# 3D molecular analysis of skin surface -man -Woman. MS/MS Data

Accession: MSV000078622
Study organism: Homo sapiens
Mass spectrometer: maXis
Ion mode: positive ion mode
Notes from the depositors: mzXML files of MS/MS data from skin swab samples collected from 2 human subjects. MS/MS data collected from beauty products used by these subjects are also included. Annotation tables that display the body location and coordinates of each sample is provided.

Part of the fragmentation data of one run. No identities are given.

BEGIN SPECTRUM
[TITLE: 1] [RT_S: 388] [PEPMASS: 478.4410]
  {252.1674, 611}
  {264.9576, 458}
  {268.9301, 999}
  {283.2039, 527}
  {318.1246, 541}
  {329.2005, 513}
  {331.8871, 680}
  {376.1805, 555}
  {406.2135, 624}
  {434.0648, 541}
  {435.2567, 472}
  {436.9756, 583}
  {466.7644, 583}
  {476.7630, 541}
END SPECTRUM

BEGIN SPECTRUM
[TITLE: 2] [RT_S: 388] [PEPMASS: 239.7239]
  {169.0802, 785}
  {174.0238, 553}
  {195.1269, 999}
  {197.0158, 838}
  {199.2086, 892}
  {237.2233, 642}
END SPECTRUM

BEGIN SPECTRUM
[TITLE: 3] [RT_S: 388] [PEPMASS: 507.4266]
  {200.0970, 121}
  {251.1321, 170}
  {311.2909, 126}
  {359.7882, 119}
  {398.7968, 116}
  {429.3168, 999}
  {430.3220, 261}
  {431.3364, 212}
  {438.1867, 124}
  {468.1539, 116}
  {492.3608, 137}
  {496.3136, 126}
  {504.3418, 139}
  {505.3090, 232}
END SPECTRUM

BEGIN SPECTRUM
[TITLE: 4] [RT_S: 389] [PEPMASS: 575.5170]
  {106.0511, 535}
  {153.1244, 512}
  {183.8250, 690}
  {247.0186, 464}
  {297.2393, 524}
  {301.1410, 880}
  {302.1443, 535}
  {341.9780, 476}
  {406.8795, 524}
  {458.3089, 524}
  {483.3211, 488}
  {527.8066, 512}
  {560.5769, 999}
  {572.3970, 559}
END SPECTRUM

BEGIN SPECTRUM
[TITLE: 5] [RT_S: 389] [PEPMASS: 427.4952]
  {324.3265, 999}
  {325.3293, 332}
  {326.3336, 47}
END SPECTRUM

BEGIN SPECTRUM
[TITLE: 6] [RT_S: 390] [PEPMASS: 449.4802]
  {115.1429, 775}
  {120.0796, 999}
  {121.0672, 671}
  {147.0937, 835}
  {166.0898, 791}
  {275.8258, 716}
  {283.1804, 642}
  {331.1081, 716}
  {372.2043, 701}
  {381.1827, 582}
  {401.1562, 686}
  {446.7715, 821}
  {447.2838, 701}
  {447.4227, 656}
END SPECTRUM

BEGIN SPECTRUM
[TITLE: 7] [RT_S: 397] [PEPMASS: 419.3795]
  {175.1516, 762}
  {221.0462, 931}
  {225.8375, 796}
  {234.9335, 897}
  {278.2534, 897}
  {306.9463, 846}
  {321.6868, 829}
  {347.1856, 796}
  {349.9345, 813}
  {361.3939, 745}
  {367.7383, 745}
  {376.9874, 778}
  {398.2009, 999}
  {416.3738, 778}
END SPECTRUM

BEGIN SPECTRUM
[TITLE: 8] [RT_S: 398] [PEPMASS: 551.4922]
  {128.8756, 806}
  {156.0768, 912}
  {177.1119, 982}
  {215.0880, 824}
  {310.1965, 806}
  {367.2574, 894}
  {465.2392, 929}
  {489.7986, 876}
  {512.8246, 824}
  {519.8369, 859}
  {520.2680, 929}
  {548.5114, 999}
  {549.3410, 947}
  {549.8153, 947}
END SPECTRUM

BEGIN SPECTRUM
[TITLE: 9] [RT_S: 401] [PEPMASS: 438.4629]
  {141.9560, 999}
  {149.0937, 957}
  {151.9694, 666}
  {173.9608, 936}
  {251.1195, 999}
  {266.1541, 479}
  {291.2257, 603}
  {310.8840, 583}
  {325.2438, 916}
  {379.1965, 583}
  {396.2221, 666}
  {401.0687, 603}
  {406.7711, 666}
  {421.2928, 624}
END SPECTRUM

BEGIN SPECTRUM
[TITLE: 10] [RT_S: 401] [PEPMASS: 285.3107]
  {111.0802, 578}
  {157.1215, 812}
  {167.0374, 687}
  {182.1616, 749}
  {202.1908, 547}
  {222.1357, 547}
  {236.9659, 703}
  {242.9885, 999}
  {243.1902, 593}
  {248.2462, 562}
  {249.2249, 671}
  {265.2621, 765}
  {283.0800, 640}
  {283.2408, 640}
END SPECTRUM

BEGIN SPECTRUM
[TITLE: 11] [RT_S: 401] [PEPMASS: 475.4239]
  {131.0874, 561}
  {220.9279, 670}
  {304.8965, 643}
  {309.3598, 698}
  {313.2072, 643}
  {349.1980, 766}
  {415.0067, 602}
  {421.6686, 999}
  {432.1640, 561}
  {446.2788, 588}
  {457.2105, 630}
  {472.8316, 753}
  {473.3311, 944}
  {473.8278, 712}
END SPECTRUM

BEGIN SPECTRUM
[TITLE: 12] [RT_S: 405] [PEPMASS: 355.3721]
  {185.0112, 110}
  {220.9319, 362}
  {275.2348, 285}
  {292.2045, 450}
  {313.2893, 505}
  {314.2893, 198}
  {317.1849, 417}
  {329.3294, 439}
  {332.1519, 274}
  {353.1990, 307}
  {353.2962, 362}
  {353.3583, 999}
END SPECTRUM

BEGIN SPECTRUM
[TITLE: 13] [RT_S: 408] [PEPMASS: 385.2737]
  {140.0353, 725}
  {144.8989, 532}
  {243.1066, 999}
  {286.9768, 596}
  {296.9274, 854}
  {300.0073, 645}
  {305.2338, 693}
  {317.2133, 548}
  {324.3225, 532}
  {328.0525, 564}
  {331.0505, 693}
  {343.2192, 516}
  {383.2047, 790}
  {383.3655, 725}
END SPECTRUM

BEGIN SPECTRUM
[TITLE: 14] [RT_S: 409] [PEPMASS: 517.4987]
  {133.0906, 943}
  {181.9577, 758}
  {222.9703, 851}
  {254.1366, 962}
  {265.7226, 758}
  {283.2676, 740}
  {353.0158, 814}
  {387.8508, 943}
  {430.1646, 999}
  {437.2419, 999}
  {469.2137, 999}
  {501.3463, 851}
  {503.2995, 795}
  {514.2681, 758}
END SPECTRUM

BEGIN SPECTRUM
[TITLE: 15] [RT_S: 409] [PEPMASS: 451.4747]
  {133.0837, 703}
  {140.0682, 633}
  {142.9273, 718}
  {177.1084, 661}
  {260.9505, 703}
  {283.1754, 760}
  {284.1826, 732}
  {341.3565, 577}
  {351.2040, 900}
  {363.2119, 676}
  {383.1815, 633}
  {385.1728, 676}
  {386.1847, 605}
  {432.3131, 999}
END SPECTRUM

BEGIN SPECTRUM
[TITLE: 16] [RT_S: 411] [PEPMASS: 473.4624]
  {118.9834, 681}
  {177.1296, 724}
  {199.1245, 797}
  {268.1739, 999}
  {331.1881, 767}
  {353.1954, 927}
  {365.1600, 826}
  {384.1802, 608}
  {391.2203, 594}
  {411.1429, 753}
  {432.7437, 623}
  {451.0120, 637}
  {470.8401, 767}
  {471.4966, 608}
END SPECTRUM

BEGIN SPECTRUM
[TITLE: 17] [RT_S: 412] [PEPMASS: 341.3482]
  {136.0033, 451}
  {179.1426, 686}
  {181.9310, 647}
  {186.0358, 979}
  {211.1290, 862}
  {248.8547, 627}
  {253.2336, 607}
  {289.9033, 588}
  {294.2252, 999}
  {303.7133, 705}
  {304.9108, 764}
  {331.4019, 274}
  {339.2316, 509}
  {339.2829, 216}
END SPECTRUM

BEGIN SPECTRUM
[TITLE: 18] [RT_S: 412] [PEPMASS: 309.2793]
  {147.0022, 839}
  {155.1031, 919}
  {211.0972, 699}
  {239.1119, 960}
  {246.9594, 999}
  {258.0947, 739}
  {258.8817, 580}
  {267.1518, 639}
  {267.2006, 980}
  {269.1915, 839}
  {290.2727, 919}
  {293.2430, 220}
  {306.2394, 440}
  {307.1628, 960}
END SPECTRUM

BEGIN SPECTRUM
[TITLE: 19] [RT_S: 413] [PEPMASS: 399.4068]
  {133.9874, 660}
  {264.9709, 803}
  {281.2411, 731}
  {296.2902, 928}
  {311.2914, 803}
  {312.9858, 731}
  {319.3397, 785}
  {332.9576, 678}
  {333.1501, 696}
  {337.2446, 678}
  {352.9675, 767}
  {381.3192, 874}
  {397.2237, 999}
  {397.3680, 696}
END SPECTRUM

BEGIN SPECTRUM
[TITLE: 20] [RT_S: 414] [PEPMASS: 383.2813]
  {106.9978, 603}
  {135.0049, 964}
  {179.1851, 620}
  {183.1001, 826}
  {187.1446, 740}
  {220.9901, 999}
  {254.2476, 620}
  {322.2725, 861}
  {323.2734, 706}
  {341.2249, 654}
  {342.2063, 689}
  {363.7583, 844}
  {373.1996, 826}
  {376.7018, 637}
END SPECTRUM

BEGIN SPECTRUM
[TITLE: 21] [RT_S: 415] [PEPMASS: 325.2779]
  {136.1146, 704}
  {137.1355, 551}
  {248.0517, 641}
  {263.0987, 641}
  {267.1834, 564}
  {267.2264, 551}
  {282.2840, 487}
  {285.0520, 602}
  {285.2883, 999}
  {286.2862, 564}
  {303.2660, 512}
  {317.9224, 666}
  {323.1804, 512}
  {323.3060, 512}
END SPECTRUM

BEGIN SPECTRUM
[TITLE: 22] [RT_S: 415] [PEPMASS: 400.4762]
  {127.0885, 170}
  {129.0565, 178}
  {135.0003, 163}
  {151.8517, 143}
  {179.2011, 147}
  {202.2334, 147}
  {295.1574, 127}
  {311.2930, 999}
  {312.2951, 507}
  {313.2990, 123}
  {329.1526, 127}
  {339.2460, 131}
  {355.2737, 151}
  {383.1940, 139}
END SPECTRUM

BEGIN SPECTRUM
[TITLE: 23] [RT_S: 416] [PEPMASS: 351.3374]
  {160.1187, 566}
  {168.1115, 662}
  {177.1190, 493}
  {241.1283, 650}
  {254.9429, 542}
  {293.3285, 493}
  {310.2005, 518}
  {313.8804, 493}
  {330.3558, 554}
  {331.3055, 493}
  {337.3175, 506}
  {349.1783, 999}
  {349.2275, 867}
  {349.2681, 650}
END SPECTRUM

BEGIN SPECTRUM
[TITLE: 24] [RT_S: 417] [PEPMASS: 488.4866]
  {171.1226, 864}
  {202.0863, 999}
  {240.8194, 728}
  {255.2321, 762}
  {270.9800, 982}
  {279.2003, 728}
  {282.1102, 745}
  {309.1851, 661}
  {352.8813, 695}
  {383.1941, 779}
  {437.8829, 643}
  {485.3005, 847}
  {486.7612, 881}
  {486.7920, 745}
END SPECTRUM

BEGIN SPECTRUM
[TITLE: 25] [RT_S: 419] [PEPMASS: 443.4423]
  {315.0129, 571}
  {317.1106, 618}
  {329.1923, 634}
  {335.2487, 698}
  {383.1591, 603}
  {388.1487, 824}
  {394.2169, 571}
  {395.8858, 587}
  {427.1739, 666}
  {441.1700, 666}
  {441.2449, 999}
  {441.2549, 698}
  {441.2696, 999}
  {441.7543, 824}
END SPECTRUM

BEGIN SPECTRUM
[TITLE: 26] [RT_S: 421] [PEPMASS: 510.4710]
  {194.8713, 599}
  {198.0870, 612}
  {241.1962, 512}
  {256.9611, 574}
  {304.9870, 599}
  {311.2913, 936}
  {312.2961, 512}
  {365.2473, 549}
  {430.2513, 524}
  {430.3834, 999}
  {448.2442, 712}
  {479.2226, 574}
  {487.2442, 624}
  {491.3196, 562}
END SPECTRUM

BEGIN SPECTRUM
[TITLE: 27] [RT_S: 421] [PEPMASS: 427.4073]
  {117.1350, 921}
  {161.0616, 568}
  {311.2912, 803}
  {329.6943, 843}
  {387.1458, 647}
  {389.0822, 294}
  {406.2137, 529}
  {407.3333, 627}
  {407.7510, 823}
  {409.2269, 862}
  {423.3866, 568}
  {425.2189, 784}
  {425.2946, 999}
  {425.3376, 588}
END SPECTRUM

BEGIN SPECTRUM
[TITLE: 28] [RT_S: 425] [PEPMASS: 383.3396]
  {107.0706, 999}
  {108.0728, 217}
  {187.0302, 277}
  {211.1231, 223}
  {213.1488, 239}
  {292.9432, 228}
  {303.2847, 396}
  {303.3111, 212}
  {304.2915, 185}
  {317.1992, 233}
  {350.3518, 233}
  {381.1909, 244}
  {381.2878, 223}
  {381.3183, 228}
END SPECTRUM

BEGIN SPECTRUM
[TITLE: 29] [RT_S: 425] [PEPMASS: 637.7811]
  {263.2505, 866}
  {338.8504, 799}
  {410.6732, 853}
  {527.5967, 999}
  {585.0143, 826}
  {587.0759, 839}
  {594.1113, 893}
  {598.9710, 946}
  {604.5988, 773}
  {605.4504, 826}
  {607.8812, 759}
  {613.5209, 746}
  {625.3563, 866}
  {626.3793, 906}
END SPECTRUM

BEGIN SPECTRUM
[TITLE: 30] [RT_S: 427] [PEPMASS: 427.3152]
  {111.0824, 999}
  {212.9223, 723}
  {258.0371, 878}
  {277.2058, 654}
  {288.9250, 654}
  {336.8171, 672}
  {338.3013, 551}
  {368.2195, 723}
  {371.2726, 689}
  {384.9450, 654}
  {385.9606, 517}
  {386.9737, 465}
  {408.2656, 740}
  {425.2752, 620}
END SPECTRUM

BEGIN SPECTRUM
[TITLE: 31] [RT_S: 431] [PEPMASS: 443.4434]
  {300.2559, 766}
  {301.7990, 649}
  {303.1659, 783}
  {311.2919, 799}
  {313.2747, 649}
  {345.1244, 666}
  {370.1850, 716}
  {380.9000, 999}
  {387.2991, 600}
  {420.4078, 633}
  {436.0493, 583}
  {441.2586, 799}
  {441.3084, 616}
  {441.3712, 666}
END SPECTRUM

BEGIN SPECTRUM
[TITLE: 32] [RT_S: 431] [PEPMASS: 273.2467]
  {110.1033, 678}
  {160.1340, 535}
  {224.0713, 446}
  {230.2155, 285}
  {242.1554, 999}
  {271.0819, 660}
  {271.1474, 196}
END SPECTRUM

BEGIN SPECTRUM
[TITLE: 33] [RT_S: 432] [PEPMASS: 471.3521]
  {103.9189, 962}
  {195.0578, 740}
  {207.9553, 610}
  {239.9406, 740}
  {249.1502, 703}
  {294.9324, 999}
  {324.9720, 962}
  {367.2738, 536}
  {391.1103, 777}
  {430.1365, 518}
  {443.3005, 610}
  {466.2240, 629}
  {468.4189, 647}
  {469.1672, 574}
END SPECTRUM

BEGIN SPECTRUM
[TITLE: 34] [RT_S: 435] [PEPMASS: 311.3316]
  {99.0445, 999}
  {128.9617, 544}
  {135.0443, 929}
  {174.9254, 561}
  {293.2882, 578}
  {309.0768, 228}
  {309.1316, 929}
  {309.1957, 736}
END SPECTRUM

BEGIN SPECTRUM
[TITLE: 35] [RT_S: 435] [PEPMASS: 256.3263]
  {156.0884, 999}
  {177.9568, 687}
  {213.2477, 728}
  {225.1387, 853}
  {228.0950, 562}
  {233.8767, 916}
END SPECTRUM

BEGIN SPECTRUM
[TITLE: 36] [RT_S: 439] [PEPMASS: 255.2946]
  {111.0782, 468}
  {123.1126, 393}
  {130.9280, 351}
  {135.1195, 436}
  {139.1096, 510}
  {149.1351, 500}
  {153.1220, 457}
  {163.1414, 638}
  {195.1714, 446}
  {215.9232, 542}
  {219.2143, 999}
  {220.2247, 478}
  {237.2160, 478}
  {253.1607, 446}
END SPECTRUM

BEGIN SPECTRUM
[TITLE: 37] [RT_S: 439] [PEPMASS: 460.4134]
  {253.1796, 666}
  {271.1536, 599}
  {330.2147, 816}
  {339.3184, 932}
  {339.3245, 683}
  {346.1115, 832}
  {378.3254, 799}
  {385.2455, 666}
  {387.2555, 683}
  {440.9109, 633}
  {449.3063, 616}
  {449.8126, 999}
  {458.3531, 666}
  {458.4453, 599}
END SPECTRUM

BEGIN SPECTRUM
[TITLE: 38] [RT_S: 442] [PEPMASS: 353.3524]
  {146.1134, 445}
  {217.1061, 436}
  {222.2194, 418}
  {227.0624, 372}
  {287.2028, 554}
  {313.1753, 999}
  {313.2966, 509}
  {323.3881, 390}
  {331.3054, 726}
  {338.3420, 654}
  {349.3359, 472}
  {350.7542, 381}
  {351.2090, 418}
  {353.3564, 754}
END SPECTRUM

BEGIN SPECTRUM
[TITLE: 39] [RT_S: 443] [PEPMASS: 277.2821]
  {94.0595, 536}
  {150.0551, 999}
  {187.1502, 536}
  {218.0159, 337}
  {231.1734, 315}
  {261.1951, 305}
  {275.0734, 421}
  {275.0998, 442}
  {275.1360, 84}
  {275.2516, 379}
END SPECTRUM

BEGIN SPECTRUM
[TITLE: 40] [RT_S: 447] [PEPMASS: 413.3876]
  {162.9053, 806}
  {207.9551, 386}
  {222.1395, 999}
  {283.2579, 526}
  {285.1766, 649}
  {320.9704, 754}
  {353.1134, 631}
  {371.1693, 666}
  {375.2091, 754}
  {381.0786, 473}
  {408.9174, 351}
  {411.3304, 684}
END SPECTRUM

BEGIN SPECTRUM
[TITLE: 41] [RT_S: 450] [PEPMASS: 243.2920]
  {89.0567, 999}
  {97.0998, 781}
  {103.0747, 799}
  {107.0823, 836}
  {123.1141, 581}
  {132.1101, 581}
  {133.0448, 618}
  {153.1221, 781}
  {173.8246, 654}
  {176.9735, 799}
  {185.0980, 618}
  {187.1665, 927}
  {201.1880, 836}
  {236.2898, 890}
END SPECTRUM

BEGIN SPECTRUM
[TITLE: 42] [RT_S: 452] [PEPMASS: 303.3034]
  {126.9519, 250}
  {135.0027, 999}
  {212.9660, 768}
  {229.0305, 845}
  {267.1389, 711}
  {285.0892, 672}
  {285.2639, 653}
  {301.0492, 653}
  {301.1321, 442}
END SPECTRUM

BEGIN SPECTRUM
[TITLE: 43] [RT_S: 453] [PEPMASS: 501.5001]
  {223.0893, 637}
  {260.0932, 844}
  {282.6888, 637}
  {283.2668, 948}
  {294.8808, 999}
  {304.9837, 930}
  {307.2535, 637}
  {325.1796, 655}
  {348.0689, 758}
  {363.1856, 637}
  {441.2245, 689}
  {499.3654, 706}
  {499.4506, 862}
  {501.4937, 689}
END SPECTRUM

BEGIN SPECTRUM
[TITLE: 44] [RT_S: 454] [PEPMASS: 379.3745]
  {173.0751, 763}
  {235.1320, 815}
  {257.0441, 999}
  {372.1435, 947}
  {377.1964, 973}
  {379.3790, 947}
END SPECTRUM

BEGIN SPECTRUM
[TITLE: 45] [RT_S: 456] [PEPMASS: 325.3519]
  {99.0585, 200}
  {109.0972, 599}
  {123.1154, 676}
  {125.8425, 277}
  {139.1117, 692}
  {148.0633, 738}
  {228.1583, 476}
  {251.1831, 584}
  {252.1522, 738}
  {279.2274, 553}
  {285.1430, 999}
  {285.2760, 569}
  {320.7818, 430}
  {321.9267, 354}
END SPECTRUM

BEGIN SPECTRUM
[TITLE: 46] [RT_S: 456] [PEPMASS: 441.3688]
  {166.2079, 979}
  {187.0932, 799}
  {243.1225, 799}
  {277.0903, 739}
  {292.1983, 819}
  {308.0600, 939}
  {323.2390, 819}
  {354.8882, 759}
  {381.3080, 899}
  {418.4561, 739}
  {421.3264, 999}
  {425.3466, 919}
  {439.2581, 859}
  {439.3315, 899}
END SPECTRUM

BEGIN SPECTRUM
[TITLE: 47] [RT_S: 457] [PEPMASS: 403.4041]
  {98.0254, 146}
  {100.8726, 155}
  {109.1012, 267}
  {171.0836, 152}
  {171.1374, 999}
  {172.1417, 211}
  {173.1248, 100}
  {184.8598, 123}
  {265.1036, 123}
  {283.2578, 111}
  {357.1364, 138}
  {364.1797, 103}
  {401.4198, 117}
  {401.7428, 158}
END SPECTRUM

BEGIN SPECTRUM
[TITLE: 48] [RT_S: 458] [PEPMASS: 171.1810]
  {86.8771, 999}
  {98.9693, 616}
  {134.8964, 783}
  {140.9787, 516}
  {148.9724, 899}
  {165.9772, 366}
  {168.0755, 733}
  {169.1218, 533}
END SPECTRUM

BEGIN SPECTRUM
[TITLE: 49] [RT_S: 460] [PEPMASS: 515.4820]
  {102.0691, 742}
  {128.9571, 863}
  {166.9424, 817}
  {199.0038, 605}
  {251.0850, 469}
  {295.0310, 500}
  {310.9088, 484}
  {314.0320, 500}
  {374.7888, 469}
  {447.0486, 560}
  {451.4346, 484}
  {455.3280, 999}
  {482.7835, 469}
  {505.9189, 878}
END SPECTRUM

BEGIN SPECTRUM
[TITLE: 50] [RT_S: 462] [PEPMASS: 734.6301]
  {144.0762, 468}
  {360.0413, 421}
  {679.7134, 500}
  {690.4202, 999}
  {690.7549, 445}
  {699.7422, 429}
  {702.4133, 429}
  {709.2482, 484}
  {710.1016, 500}
  {718.5196, 531}
  {731.0486, 515}
  {732.7966, 414}
  {733.0782, 453}
  {733.1283, 453}
END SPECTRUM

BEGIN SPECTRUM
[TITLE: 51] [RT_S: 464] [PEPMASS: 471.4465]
  {117.0899, 909}
  {135.0747, 636}
  {264.9288, 891}
  {270.9802, 854}
  {319.1905, 999}
  {336.9232, 927}
  {405.3082, 618}
  {413.2621, 654}
  {414.6547, 672}
  {430.2103, 654}
  {431.2138, 654}
  {433.1579, 745}
  {469.2917, 727}
  {469.6667, 727}
END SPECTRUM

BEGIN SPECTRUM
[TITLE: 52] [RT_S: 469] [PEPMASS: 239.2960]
  {95.0851, 431}
  {109.1035, 999}
  {123.1187, 904}
  {124.9646, 442}
  {153.0977, 400}
  {237.1533, 389}
END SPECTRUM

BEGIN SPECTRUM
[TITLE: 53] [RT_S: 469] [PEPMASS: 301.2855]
  {75.0460, 232}
  {95.0851, 246}
  {106.9548, 188}
  {121.9426, 369}
  {124.1253, 318}
  {188.1670, 391}
  {229.0307, 181}
  {232.9468, 297}
  {240.2383, 326}
  {258.2570, 999}
  {259.2495, 311}
  {275.2551, 289}
  {297.9814, 188}
  {299.1331, 188}
END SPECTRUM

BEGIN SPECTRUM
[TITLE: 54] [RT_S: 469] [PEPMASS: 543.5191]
  {187.9597, 763}
  {245.1495, 727}
  {265.9599, 836}
  {270.9757, 727}
  {276.8320, 927}
  {302.8197, 709}
  {408.1978, 763}
  {419.2706, 799}
  {455.2396, 817}
  {466.3400, 854}
  {471.2597, 817}
  {525.3787, 945}
  {541.3464, 999}
  {541.5640, 872}
END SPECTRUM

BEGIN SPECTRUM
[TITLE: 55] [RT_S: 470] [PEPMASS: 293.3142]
  {159.8647, 118}
  {160.0887, 170}
  {160.1326, 999}
  {161.1335, 195}
  {161.1571, 217}
  {164.0630, 96}
  {251.1201, 129}
  {273.2297, 229}
  {274.2130, 81}
  {277.1830, 107}
END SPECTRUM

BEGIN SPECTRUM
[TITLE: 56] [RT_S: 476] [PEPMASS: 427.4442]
  {102.0894, 423}
  {175.1151, 564}
  {226.9487, 986}
  {285.2473, 576}
  {294.2834, 435}
  {297.2467, 371}
  {303.0654, 512}
  {322.2194, 564}
  {327.2174, 371}
  {383.2763, 384}
  {411.3473, 448}
  {424.7105, 500}
  {425.2110, 435}
  {425.2906, 999}
END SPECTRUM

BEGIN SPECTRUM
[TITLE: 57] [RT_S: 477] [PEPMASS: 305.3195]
  {113.9782, 509}
  {128.9556, 999}
  {231.0827, 744}
  {267.7702, 98}
END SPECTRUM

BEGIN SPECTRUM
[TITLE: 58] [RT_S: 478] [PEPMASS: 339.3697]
  {117.8749, 949}
  {145.0068, 999}
  {183.1300, 449}
  {228.0770, 749}
  {272.0852, 874}
  {280.1255, 949}
  {300.3076, 949}
  {306.0759, 449}
  {321.2022, 550}
END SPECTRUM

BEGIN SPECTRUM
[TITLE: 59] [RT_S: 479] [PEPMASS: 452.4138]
  {125.0602, 731}
  {125.1381, 776}
  {135.0028, 999}
  {153.0878, 581}
  {315.0000, 611}
  {357.3361, 686}
  {369.2324, 641}
  {382.2954, 626}
  {386.1917, 626}
  {425.9662, 641}
  {436.3277, 581}
  {449.8273, 746}
  {450.1340, 552}
  {450.3155, 611}
END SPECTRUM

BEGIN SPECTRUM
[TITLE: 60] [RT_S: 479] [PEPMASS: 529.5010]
  {105.0721, 633}
  {181.1644, 866}
  {209.1131, 700}
  {310.7162, 666}
  {322.8590, 650}
  {364.3965, 732}
  {442.9568, 916}
  {460.3352, 816}
  {463.3069, 800}
  {464.7513, 633}
  {484.9724, 800}
  {487.2756, 716}
  {496.6624, 883}
  {527.2866, 999}
END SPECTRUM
